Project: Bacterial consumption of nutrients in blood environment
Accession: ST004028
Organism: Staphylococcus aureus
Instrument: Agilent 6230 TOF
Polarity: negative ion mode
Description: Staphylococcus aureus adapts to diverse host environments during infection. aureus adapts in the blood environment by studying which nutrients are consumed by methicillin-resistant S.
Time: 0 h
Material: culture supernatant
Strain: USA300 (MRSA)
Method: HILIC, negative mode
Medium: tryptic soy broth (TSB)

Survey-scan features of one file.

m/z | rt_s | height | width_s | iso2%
369.196 | 687 | 5.3e4 | 8 | -
209.079 | 687 | 5.2e4 | 9 | -
383.191 | 687 | 4.8e4 | 9 | 36
543.308 | 687 | 3.2e4 | 8 | -
645.369 | 687 | 2.1e4 | 7 | -
585.315 | 687 | 1.8e4 | 10 | -
211.077 | 687 | 1.7e4 | 12 | -
579.286 | 687 | 1.5e4 | 8 | -
717.418 | 687 | 1.5e4 | 7 | -
565.295 | 687 | 1.4e4 | 8 | -
394.217 | 687 | 1.3e4 | 7 | -
231.061 | 687 | 9.4e3 | 11 | -
302.145 | 687 | 8.7e3 | 5 | -
739.402 | 687 | 6.8e3 | 8 | -
601.272 | 687 | 6.3e3 | 6 | -
394.158 | 688 | 3.2e4 | 9 | -
411.201 | 688 | 2.6e4 | 10 | -
401.089 | 688 | 2.3e4 | 8 | -
661.367 | 688 | 1.7e4 | 7 | -
437.186 | 688 | 1.5e4 | 8 | -
432.292 | 688 | 1.4e4 | 5 | -
635.323 | 688 | 7.2e3 | 11 | -
338.181 | 689 | 4.2e4 | 14 | -
399.234 | 689 | 2.3e4 | 4 | -
131.081 | 689 | 1.4e4 | 5 | -
801.369 | 689 | 9.9e3 | 7 | -
447.181 | 689 | 8.8e3 | 5 | -
545.290 | 689 | 8.0e3 | 7 | -
589.310 | 689 | 7.6e3 | 11 | -
245.056 | 689 | 6.9e3 | 13 | -
433.181 | 690 | 5.7e4 | 9 | -
352.196 | 690 | 5.6e4 | 5 | -
260.124 | 690 | 4.4e4 | 5 | -
373.203 | 690 | 4.4e4 | 4 | -
294.157 | 690 | 3.5e4 | 5 | -
283.104 | 690 | 3.4e4 | 4 | -
531.277 | 690 | 3.1e4 | 4 | -
688.371 | 690 | 3.1e4 | 5 | -
368.192 | 690 | 3.0e4 | 10 | -
617.312 | 690 | 3.0e4 | 6 | 25
503.354 | 690 | 2.8e4 | 4 | -
669.343 | 690 | 2.7e4 | 5 | -
355.084 | 690 | 2.4e4 | 5 | -
454.298 | 690 | 2.1e4 | 6 | -
496.274 | 690 | 2.0e4 | 4 | -
443.210 | 690 | 1.8e4 | 7 | -
515.314 | 690 | 1.8e4 | 5 | -
277.069 | 690 | 1.7e4 | 3 | -
501.295 | 690 | 1.6e4 | 10 | -
510.259 | 690 | 1.6e4 | 6 | -
793.447 | 690 | 1.5e4 | 4 | -
519.293 | 690 | 1.4e4 | 10 | -
484.282 | 690 | 1.4e4 | 5 | -
390.158 | 690 | 1.3e4 | 4 | -
549.271 | 690 | 1.2e4 | 4 | -
339.180 | 690 | 1.0e4 | 9 | -
439.210 | 690 | 9.8e3 | 5 | -
516.230 | 690 | 9.1e3 | 3 | -
569.323 | 690 | 8.7e3 | 4 | -
562.271 | 690 | 7.7e3 | 5 | -
587.320 | 690 | 7.6e3 | 9 | -
588.404 | 690 | 7.5e3 | 4 | -
377.068 | 690 | 7.4e3 | 4 | -
592.307 | 690 | 6.6e3 | 9 | -
429.196 | 691 | 4.8e4 | 6 | -
396.206 | 691 | 4.3e4 | 10 | -
511.323 | 691 | 4.2e4 | 9 | -
329.217 | 691 | 3.4e4 | 10 | -
459.206 | 691 | 3.1e4 | 9 | -
351.179 | 691 | 3.1e4 | 14 | -
421.232 | 691 | 2.7e4 | 4 | -
473.222 | 691 | 2.5e4 | 4 | -
425.213 | 691 | 2.5e4 | 8 | -
397.204 | 691 | 2.0e4 | 3 | -
656.379 | 691 | 1.7e4 | 8 | -
616.341 | 691 | 1.3e4 | 5 | -
583.313 | 691 | 1.3e4 | 8 | -
379.206 | 691 | 1.3e4 | 5 | -
597.326 | 691 | 1.1e4 | 4 | -
670.359 | 691 | 1.1e4 | 7 | -
673.374 | 691 | 9.7e3 | 5 | -
626.380 | 691 | 9.4e3 | 6 | -
453.221 | 691 | 9.2e3 | 9 | -
491.256 | 691 | 8.6e3 | 5 | -
608.306 | 691 | 7.8e3 | 8 | -
762.408 | 691 | 7.1e3 | 8 | -
573.314 | 691 | 6.8e3 | 8 | -
463.196 | 692 | 4.7e4 | 6 | -
644.342 | 692 | 3.6e4 | 5 | -
463.259 | 692 | 2.5e4 | 6 | -
713.403 | 692 | 2.5e4 | 5 | -
343.233 | 692 | 2.4e4 | 5 | -
612.367 | 692 | 1.9e4 | 5 | -
631.352 | 692 | 1.2e4 | 9 | -
590.378 | 692 | 1.1e4 | 4 | -
159.979 | 692 | 1.0e4 | 5 | -
525.334 | 692 | 9.0e3 | 7 | -
160.976 | 692 | 8.5e3 | 6 | -
289.106 | 692 | 7.6e3 | 4 | -
148.948 | 692 | 7.2e3 | 4 | -
732.400 | 692 | 6.6e3 | 4 | -
259.077 | 693 | 5.0e4 | 6 | -
340.159 | 693 | 3.9e4 | 8 | -
482.255 | 693 | 3.1e4 | 6 | -
312.152 | 693 | 2.4e4 | 5 | -
282.137 | 693 | 2.3e4 | 4 | -
504.245 | 693 | 2.1e4 | 7 | -
590.305 | 693 | 2.0e4 | 5 | -
571.301 | 693 | 2.0e4 | 5 | -
327.065 | 693 | 1.8e4 | 7 | -
729.401 | 693 | 1.7e4 | 7 | -
578.281 | 693 | 1.5e4 | 4 | -
678.368 | 693 | 1.2e4 | 4 | -
302.126 | 693 | 1.1e4 | 4 | -
481.195 | 693 | 1.1e4 | 7 | -
767.445 | 693 | 1.0e4 | 4 | -
710.405 | 693 | 7.4e3 | 4 | -
987.499 | 693 | 7.3e3 | 7 | -
363.169 | 693 | 6.2e3 | 5 | -
174.955 | 694 | 3.2e4 | 8 | -
602.299 | 694 | 3.1e4 | 6 | -
459.274 | 694 | 2.5e4 | 5 | -
416.249 | 694 | 2.0e4 | 12 | -
582.355 | 694 | 1.0e4 | 12 | -
329.140 | 694 | 9.8e3 | 4 | -
751.386 | 694 | 8.6e3 | 4 | -
627.361 | 694 | 7.1e3 | 4 | -
432.186 | 695 | 5.6e4 | 9 | -
400.175 | 695 | 4.8e4 | 9 | -
624.281 | 695 | 3.2e4 | 6 | -
426.269 | 695 | 2.8e4 | 6 | -
532.284 | 695 | 2.5e4 | 6 | -
402.173 | 695 | 1.7e4 | 7 | -
501.184 | 695 | 1.6e4 | 4 | -
201.122 | 695 | 1.4e4 | 10 | -
662.302 | 695 | 1.3e4 | 5 | -
242.942 | 695 | 1.1e4 | 6 | -
665.340 | 695 | 1.1e4 | 5 | -
937.522 | 695 | 8.5e3 | 5 | -
424.153 | 695 | 8.2e3 | 4 | -
403.169 | 695 | 7.6e3 | 5 | -
697.414 | 695 | 7.5e3 | 5 | -
310.150 | 696 | 5.4e4 | 6 | -
642.294 | 696 | 4.6e4 | 10 | -
367.174 | 696 | 4.5e4 | 7 | -
614.333 | 696 | 4.1e4 | 13 | -
203.055 | 696 | 2.9e4 | 9 | -
658.360 | 696 | 2.4e4 | 11 | -
810.452 | 696 | 2.3e4 | 10 | 25
422.155 | 696 | 1.9e4 | 7 | -
84.008 | 696 | 1.9e4 | 28 | -
615.327 | 696 | 1.8e4 | 14 | -
275.053 | 696 | 1.7e4 | 8 | -
355.231 | 696 | 1.7e4 | 9 | -
628.348 | 696 | 1.6e4 | 12 | -
442.262 | 696 | 1.5e4 | 7 | -
449.175 | 696 | 1.4e4 | 8 | -
343.043 | 696 | 1.2e4 | 7 | -
486.239 | 696 | 1.2e4 | 7 | -
617.334 | 696 | 9.9e3 | 5 | -
505.278 | 696 | 9.8e3 | 6 | -
605.261 | 696 | 9.4e3 | 4 | -
725.386 | 696 | 9.3e3 | 6 | -
715.376 | 696 | 8.9e3 | 10 | -
434.196 | 696 | 6.4e3 | 5 | -
313.184 | 697 | 5.5e4 | 9 | -
523.265 | 697 | 4.7e4 | 7 | 37
297.046 | 697 | 4.6e4 | 14 | -
213.084 | 697 | 3.4e4 | 12 | -
230.075 | 697 | 2.5e4 | 9 | -
521.283 | 697 | 2.5e4 | 13 | -
646.310 | 697 | 2.4e4 | 16 | -
397.185 | 697 | 2.3e4 | 5 | -
753.434 | 697 | 2.2e4 | 7 | -
661.286 | 697 | 1.7e4 | 6 | -
277.186 | 697 | 1.2e4 | 7 | -
616.324 | 697 | 1.2e4 | 7 | -
357.140 | 697 | 1.2e4 | 14 | -
456.274 | 697 | 1.2e4 | 10 | -
441.196 | 697 | 1.1e4 | 8 | -
672.350 | 697 | 1.1e4 | 7 | -
601.281 | 697 | 1.0e4 | 4 | -
611.299 | 697 | 9.6e3 | 5 | -
205.054 | 697 | 9.3e3 | 9 | -
694.328 | 697 | 8.4e3 | 13 | -
529.306 | 697 | 7.7e3 | 12 | -
648.332 | 697 | 7.3e3 | 23 | -
497.171 | 698 | 5.7e4 | 14 | -
322.068 | 698 | 5.0e4 | 16 | -
421.223 | 698 | 4.2e4 | 6 | -
372.223 | 698 | 4.1e4 | 10 | -
832.423 | 698 | 3.5e4 | 7 | 23
211.082 | 698 | 2.2e4 | 8 | -
471.213 | 698 | 1.4e4 | 5 | -
129.975 | 698 | 1.2e4 | 13 | -
1159.095 | 698 | 1.2e4 | 30 | -
243.094 | 698 | 1.1e4 | 9 | -
636.404 | 698 | 1.1e4 | 17 | -
409.187 | 698 | 1.1e4 | 5 | -
247.056 | 698 | 1.0e4 | 6 | -
